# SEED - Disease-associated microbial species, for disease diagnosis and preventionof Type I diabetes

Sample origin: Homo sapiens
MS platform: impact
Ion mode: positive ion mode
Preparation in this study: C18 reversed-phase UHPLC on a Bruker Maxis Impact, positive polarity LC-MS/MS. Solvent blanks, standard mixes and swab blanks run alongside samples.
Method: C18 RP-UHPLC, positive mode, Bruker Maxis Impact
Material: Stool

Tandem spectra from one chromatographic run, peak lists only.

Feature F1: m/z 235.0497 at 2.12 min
MAJOR: 198.929,216.938 | MODERATE: 84.961,105.036,107.048,125.023,128.985,130.999,139.037,146.997,153.018,153.054,154.065,155.070,168.041,169.050,183.063,233.077

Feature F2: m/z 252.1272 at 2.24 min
MAJOR: 234.951 | MODERATE: 132.080,216.940 | MINOR: 93.070,105.034,105.071,130.065,133.083,153.020,174.985,178.085,198.932,203.060,206.116,235.953,236.949,237.162,252.124

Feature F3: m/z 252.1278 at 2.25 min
MAJOR: 234.952 | MODERATE: 132.080,216.942 | MINOR: 105.034,105.069,117.056,125.059,174.986,197.008,198.929,203.056,206.117,207.052,215.020,235.949,236.954,237.159,252.129

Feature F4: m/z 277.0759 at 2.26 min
MAJOR: 234.951 | MODERATE: 216.941,252.961 | MINOR: 105.035,110.975,116.987,153.058,169.050,170.056,179.001,185.080,197.013,198.932,215.019,235.952,236.946,241.037,259.047

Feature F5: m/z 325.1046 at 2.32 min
MAJOR: 289.030,291.039,307.042,323.145 | MODERATE: 98.976,116.985,170.054,185.081,195.035,197.012,215.024,217.075,261.066,265.032,271.022,273.026,305.138,307.156

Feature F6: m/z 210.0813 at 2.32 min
MAJOR: 105.034,174.984 | MODERATE: 106.038,142.985,149.059,156.974,184.969 | MINOR: 84.959,95.049,107.048,122.969,133.979,138.966,158.988,165.137,176.984,183.032,186.967

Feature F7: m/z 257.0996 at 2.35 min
MAJOR: 234.952 | MODERATE: 84.961,189.043,207.056,236.947,239.052,252.959 | MINOR: 98.976,105.034,128.987,181.054,216.940,235.948,237.158,238.182,248.937,254.957,255.121

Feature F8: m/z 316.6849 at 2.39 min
MAJOR: 149.059 | MODERATE: 105.034,239.150 | MINOR: 70.066,102.091,112.086,116.070,123.116,150.062,150.091,178.063,180.103,182.058,194.057,197.082,211.156

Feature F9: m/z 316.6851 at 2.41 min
MAJOR: 149.060 | MODERATE: 105.034,239.150 | MINOR: 70.065,102.091,106.037,112.087,116.071,150.064,150.090,180.102,182.057,185.104,194.057,197.082,211.154,216.123,240.154

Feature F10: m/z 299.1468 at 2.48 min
MAJOR: 153.054,185.080,299.147 | MODERATE: 98.976,110.975,125.060,128.987,154.062,161.012,167.069,169.051,170.058,232.060,237.029,279.171,281.185,297.132,297.180

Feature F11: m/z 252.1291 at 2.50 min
MAJOR: 234.952 | MODERATE: 191.154,219.150,234.150,237.159,252.128 | MINOR: 98.978,105.035,107.047,107.074,174.985,187.025,197.012,198.930,216.942,221.050,235.952,237.031

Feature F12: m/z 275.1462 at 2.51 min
MAJOR: 234.952 | MODERATE: 108.044,124.087,156.012,204.044,216.941,252.963,275.146 | MINOR: 92.049,110.060,114.056,182.153,186.033,198.934,210.148,213.114,228.162,235.951

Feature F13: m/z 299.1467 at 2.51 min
MAJOR: 153.055,185.081 | MODERATE: 98.976,105.034,110.976,125.060,128.986,154.063,167.071,169.051,170.058,179.119,183.064,279.167,281.185,297.134,297.181,299.146

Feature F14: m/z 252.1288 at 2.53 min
MAJOR: 234.952,252.128 | MODERATE: 216.138,216.939,234.149,241.039 | MINOR: 98.977,107.048,108.070,132.082,169.018,198.933,215.022,219.151,223.027,235.953,237.030,239.056

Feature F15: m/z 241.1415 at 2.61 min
MAJOR: 217.075,241.142 | MODERATE: 95.050,105.035,135.080,199.065,239.181 | MINOR: 119.085,121.064,123.080,139.123,151.122,171.033,172.135,181.052,189.039,225.045,239.127

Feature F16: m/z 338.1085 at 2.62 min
MAJOR: 161.066,183.079,217.076,243.056,261.065,338.107 | MODERATE: 98.975,103.041,120.080,158.998,159.066,167.069,215.021,258.961,276.910,294.919,312.927,321.130

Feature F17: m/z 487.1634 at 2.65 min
MAJOR: 301.073 | MODERATE: 209.079,302.076 | MINOR: 210.082,241.142,267.122,303.073

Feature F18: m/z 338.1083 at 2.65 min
MAJOR: 217.075,338.108 | MODERATE: 124.074,167.106,181.053,199.065,201.046,215.062,233.067,234.125,243.051,261.063,285.065,294.915,302.142,312.930,321.190,336.186

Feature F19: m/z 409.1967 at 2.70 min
MAJOR: 391.195,407.191,409.195 | MINOR: 209.080,217.075,237.110,261.064,343.145,345.187,347.173,361.157,392.198,393.203

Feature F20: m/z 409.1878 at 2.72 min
MAJOR: 391.195,409.190 | MODERATE: 407.191 | MINOR: 158.996,177.006,233.076,237.111,323.120,323.197,345.189,347.169,392.200,393.207

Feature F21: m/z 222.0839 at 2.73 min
MAJOR: 207.150 | MODERATE: 96.069,109.077,179.156,204.137 | MINOR: 91.055,95.060,98.975,106.066,107.074,116.985,121.090,132.081,147.066,151.040,174.985,177.024,202.142

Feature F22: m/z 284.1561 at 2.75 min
MAJOR: 265.143 | MODERATE: 172.061,177.139,212.129,247.144,266.145,284.155 | MINOR: 100.076,126.055,144.066,166.124,178.145,205.135,215.059,223.144,240.161,248.146,265.190

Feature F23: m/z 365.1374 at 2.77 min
MAJOR: 365.137 | MINOR: 105.037,120.081,136.077,150.061,181.049,197.047,215.025,215.060,217.078,233.068,235.086,243.098,247.089,349.210,351.193,363.143,363.195

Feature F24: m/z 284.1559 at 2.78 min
MAJOR: 265.143 | MODERATE: 266.146,284.156 | MINOR: 107.050,128.071,135.083,144.065,163.075,165.089,167.072,172.061,197.016,212.126,215.060,233.070,247.133,267.151,282.141

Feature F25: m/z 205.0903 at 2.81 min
MAJOR: 119.002,145.017,161.066,163.028,181.039 | MODERATE: 100.992,126.045,137.011,139.052,143.001,148.057,161.013,183.078,189.044,205.092 | MINOR: 113.036,117.039,174.985

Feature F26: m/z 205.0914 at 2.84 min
MAJOR: 100.992,119.002,161.066,163.028,181.039 | MODERATE: 126.044,137.013,139.053,145.018,174.986,183.079,187.028,189.044 | MINOR: 98.976,98.987,117.040,148.057,205.090

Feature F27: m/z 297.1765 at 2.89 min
MAJOR: 279.171,297.177 | MODERATE: 179.118,181.051 | MINOR: 151.123,153.055,193.043,197.012,197.127,207.149,215.024,237.032,241.038,251.176,280.174,295.120,295.154,295.205

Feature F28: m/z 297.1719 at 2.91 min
MAJOR: 297.170 | MODERATE: 279.171 | MINOR: 123.056,151.123,179.003,179.118,181.051,197.128,215.022,233.164,237.030,241.039,251.175,261.162,295.076,295.116,295.151,295.200

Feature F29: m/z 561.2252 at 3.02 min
MAJOR: 231.055,249.067,387.136 | MODERATE: 213.044,337.106,401.152 | MINOR: 167.072,181.049,217.082,232.060,235.086,250.071,323.148,325.163,383.149,388.138,389.149,399.170

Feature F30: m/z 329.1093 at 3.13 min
MAJOR: 98.976,167.071 | MODERATE: 116.987,134.997,149.061,158.998,159.082,177.008,181.051,181.087,187.074,219.101,249.114,327.182,327.229 | MINOR: 129.069,189.093,231.103

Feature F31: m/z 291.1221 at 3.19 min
MAJOR: 197.014,215.024,291.122 | MODERATE: 109.102,123.046,135.068,179.001,181.051,215.062,243.090,248.165,261.102 | MINOR: 119.085,125.059,160.992,173.118,231.055,289.156

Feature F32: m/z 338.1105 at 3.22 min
MAJOR: 136.063,148.063,181.050,247.086,293.065,304.193,338.111 | MODERATE: 204.125,215.024,231.093,259.015,275.082,321.175,322.179,322.202,323.191,336.154,336.215

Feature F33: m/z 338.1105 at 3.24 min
MAJOR: 110.977,136.064,167.070,247.087,249.114,293.067,304.196,322.205,338.110 | MODERATE: 98.976,137.061,159.082,164.071,181.049,187.076,219.104,221.130,276.200

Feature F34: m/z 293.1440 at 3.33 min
MAJOR: 185.085,215.024,293.140 | MODERATE: 105.035,107.050,151.071,179.002,186.089,197.014,291.123 | MINOR: 95.087,137.048,181.051,185.054,216.028,245.070,251.080,277.195

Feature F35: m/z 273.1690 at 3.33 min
MAJOR: 273.169 | MODERATE: 151.072,203.060,234.953 | MINOR: 105.034,105.071,107.086,160.075,176.980,185.048,197.009,215.025,217.040,217.074,227.061,229.079,245.069,252.964

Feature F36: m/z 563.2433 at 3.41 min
MAJOR: 319.109 | MODERATE: 263.082,301.098 | MINOR: 227.061,245.072,267.159,302.102,320.113,563.244

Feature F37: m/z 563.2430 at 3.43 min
MAJOR: 319.109 | MODERATE: 263.083,301.098,320.113 | MINOR: 227.062,245.071,267.159,302.102,563.242

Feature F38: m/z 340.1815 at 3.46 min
MAJOR: 105.035,163.029,163.077,164.071,165.075,167.072,181.050,233.072,251.085,337.675,338.174,340.183 | MODERATE: 136.077,189.045,207.057,240.085,321.219,338.113

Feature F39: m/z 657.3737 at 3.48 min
MAJOR: 657.374 | MODERATE: 469.216 | MINOR: 181.052,245.072,263.082,299.082,301.138,341.160,415.167,416.173,453.223,466.186,467.198,468.200,470.218,471.231,472.234,473.208

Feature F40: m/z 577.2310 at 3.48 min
MAJOR: 577.232 | MODERATE: 245.071,263.083,291.123,307.154,337.106,387.171,415.168,416.171 | MINOR: 211.095,246.076,264.085,265.143,365.142,389.194,391.176,393.193,575.216

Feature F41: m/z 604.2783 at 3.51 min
MAJOR: 263.083,415.169 | MODERATE: 245.072,416.172 | MINOR: 227.061,264.086,281.094,417.173,433.179

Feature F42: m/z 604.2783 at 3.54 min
MAJOR: 263.083,415.168 | MODERATE: 245.072,416.172 | MINOR: 227.061,264.086,281.093,417.173,433.179

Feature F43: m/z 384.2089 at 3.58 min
MAJOR: 384.209 | MODERATE: 231.094,249.104,258.139,381.701 | MINOR: 89.060,133.087,177.113,181.046,207.056,233.071,251.083,259.142,277.099,359.690,365.197,381.197,382.199

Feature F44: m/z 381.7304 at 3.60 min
MAJOR: 258.139 | MODERATE: 89.061,133.088,177.114,207.055,233.073,251.082,359.186,379.178,379.215 | MINOR: 196.087,218.100,240.112,249.113,259.144,277.101,359.688,380.215

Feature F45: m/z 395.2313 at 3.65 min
MAJOR: 89.061,124.087,133.088,204.045,393.172,393.194,393.232 | MODERATE: 105.033,149.062,160.113,177.115,197.014,204.102,215.025,233.083,267.055,285.066,379.264

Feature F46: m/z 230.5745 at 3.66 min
MAJOR: 105.035,179.004,197.014,215.025 | MODERATE: 149.062,160.993 | MINOR: 77.040,95.051,100.993,106.038,117.002,145.019,150.064,163.030,180.007,181.040,198.017,216.028

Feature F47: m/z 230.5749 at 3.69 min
MAJOR: 105.035,197.015,215.026 | MODERATE: 149.062,160.993,179.004 | MINOR: 77.040,95.050,100.994,106.039,117.003,145.019,150.065,163.030,180.007,181.041,198.018,216.029

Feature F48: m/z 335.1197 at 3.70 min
MAJOR: 105.035,215.026,230.074 | MODERATE: 149.062,163.030,179.004,197.015,207.057,267.058,285.069 | MINOR: 106.039,145.019,160.993,181.041,225.067,249.047,322.112,323.120

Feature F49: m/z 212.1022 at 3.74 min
MAJOR: 105.035 | MODERATE: 149.062 | MINOR: 77.040,95.050,106.039,150.065

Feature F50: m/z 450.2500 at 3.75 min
MAJOR: 450.250 | MODERATE: 447.242,447.742 | MINOR: 89.061,105.035,133.087,144.079,149.061,177.115,196.089,207.057,233.078,251.084,277.100,285.068,301.101,425.230,448.244

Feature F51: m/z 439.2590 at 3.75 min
MAJOR: 233.081 | MODERATE: 437.255 | MINOR: 89.061,133.087,177.114,181.052,231.102,234.084,301.100

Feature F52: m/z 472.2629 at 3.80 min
MAJOR: 472.264 | MODERATE: 469.255,469.756 | MINOR: 89.061,133.087,144.079,177.113,233.079,261.111,265.144,267.125,277.098,286.166,301.100,344.176,345.181,346.182,470.260

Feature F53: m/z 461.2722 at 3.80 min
MAJOR: 89.061,133.087,233.081,251.165 | MODERATE: 144.077,149.060,177.114,180.103,243.095,249.147,251.132,261.107,275.084,301.102,321.162,339.174,459.210,459.259

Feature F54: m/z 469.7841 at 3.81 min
MAJOR: 344.177 | MODERATE: 285.163,343.168,345.181,467.266,468.256 | MINOR: 89.061,133.087,156.078,177.114,233.080,261.112,271.145,275.084,346.182,449.251

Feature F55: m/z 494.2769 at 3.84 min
MAJOR: 494.277 | MINOR: 89.061,133.088,144.079,166.092,177.115,221.142,233.079,245.073,251.082,263.083,267.161,275.086,283.154,343.168,491.270,491.769,492.269

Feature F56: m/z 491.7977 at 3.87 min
MAJOR: 474.364,489.273 | MODERATE: 89.061,133.087,233.081,303.144,475.368,490.273 | MINOR: 102.069,128.073,181.053,265.140,267.163,277.106,279.162,281.139,311.086,336.124

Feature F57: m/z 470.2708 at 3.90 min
MAJOR: 345.185 | MODERATE: 110.072,156.079,344.177,346.189,467.268,468.268,468.311,470.271 | MINOR: 126.092,166.088,180.102,233.082,261.112,285.163,327.175,338.141,449.260

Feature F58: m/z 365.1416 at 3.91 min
MAJOR: 349.204,363.183,365.146 | MODERATE: 207.055,215.023,233.074,251.084,251.130,347.154,347.186,349.252,350.204,363.218 | MINOR: 105.036,149.099,163.031,249.110,305.137

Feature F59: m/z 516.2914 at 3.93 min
MAJOR: 305.140 | MODERATE: 306.143,318.174,516.290 | MINOR: 89.061,109.103,133.088,135.119,193.160,211.173,233.082,277.101,303.123,307.153,389.248,513.277,514.258,514.332

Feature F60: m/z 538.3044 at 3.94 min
MAJOR: 538.305 | MINOR: 89.062,133.088,144.078,166.091,177.114,259.087,277.099,295.157,301.101,323.151,325.164,325.201,337.109,339.160,535.296,535.798,536.299

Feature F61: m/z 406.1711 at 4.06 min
MAJOR: 406.171 | MODERATE: 334.112,362.144,376.123,390.139,391.147 | MINOR: 233.080,251.130,335.114,336.126,348.128,349.132,363.145,374.146,377.127,389.198,392.148,404.235

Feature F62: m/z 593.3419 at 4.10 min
MAJOR: 343.170,344.177 | MODERATE: 345.183,468.256,469.262,470.272,591.327,593.342 | MINOR: 346.187,466.240,467.247,471.275

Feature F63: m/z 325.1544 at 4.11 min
MAJOR: 323.188 | MINOR: 107.050,107.090,111.082,125.084,131.088,137.098,165.139,249.150,254.177,257.109,283.090,301.099,305.179,306.209,307.202,307.241,323.238

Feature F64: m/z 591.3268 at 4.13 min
MAJOR: 343.170,344.177,345.185,470.272 | MINOR: 346.189,466.241,467.248,468.256,469.263,471.276,591.327

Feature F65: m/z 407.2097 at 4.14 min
MAJOR: 251.129,407.210 | MODERATE: 233.118,293.140,389.200,405.198 | MINOR: 107.051,107.088,163.113,167.069,227.130,237.161,249.112,252.132,265.147,291.161,294.147,390.201

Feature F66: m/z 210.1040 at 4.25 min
MAJOR: 105.036,149.062 | MODERATE: 174.987 | MINOR: 77.040,84.960,95.051,95.087,105.071,106.040,107.087,115.008,133.018,150.064,156.975,183.075,184.972,201.082,203.099

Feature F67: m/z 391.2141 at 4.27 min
MAJOR: 391.214 | MODERATE: 251.128,389.199,389.254 | MINOR: 125.096,133.099,153.093,191.109,207.079,233.079,235.096,259.094,333.175,371.201,373.203,373.246,375.214,388.257

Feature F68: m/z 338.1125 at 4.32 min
MAJOR: 336.190 | MODERATE: 321.102,335.186 | MINOR: 167.072,197.014,215.025,268.194,289.102,290.215,291.220,292.098,306.079,306.208,320.096,320.226,336.129,336.259,338.114

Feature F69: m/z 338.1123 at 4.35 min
MAJOR: 336.190 | MODERATE: 167.071,273.104,291.113,320.094,335.186 | MINOR: 197.014,215.024,217.077,255.092,290.214,292.108,306.080,321.101,321.250,336.128,336.256,338.109

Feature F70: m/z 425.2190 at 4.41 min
MAJOR: 425.218 | MODERATE: 423.203,423.237 | MINOR: 123.044,136.077,147.117,197.017,209.081,245.071,263.081,301.190,351.216,353.252,410.307,422.230,422.292,422.343,423.282

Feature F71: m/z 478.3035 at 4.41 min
MAJOR: 380.335 | MODERATE: 381.338,398.346,478.307 | MINOR: 163.078,184.075,261.112,267.161,382.346,399.351,400.358,475.272,475.326,476.283,476.327

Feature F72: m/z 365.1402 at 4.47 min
MAJOR: 363.182,363.218,365.140 | MODERATE: 105.036,179.005,197.014,215.024,269.109,287.118,307.190,343.150,346.241,349.171,349.198,349.246,363.271 | MINOR: 119.088,163.078

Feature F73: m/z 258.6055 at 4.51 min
MAJOR: 105.035,197.014,215.024 | MODERATE: 160.993,163.077,179.003 | MINOR: 77.040,95.050,106.038,133.018,151.029,164.080,180.006,198.017,209.072,211.029,216.028,233.035

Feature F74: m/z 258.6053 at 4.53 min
MAJOR: 105.035,197.014,215.025 | MODERATE: 160.992,163.077,179.003 | MINOR: 77.040,95.050,106.038,151.028,164.081,180.007,193.017,198.017,211.029,216.029,229.039,233.035
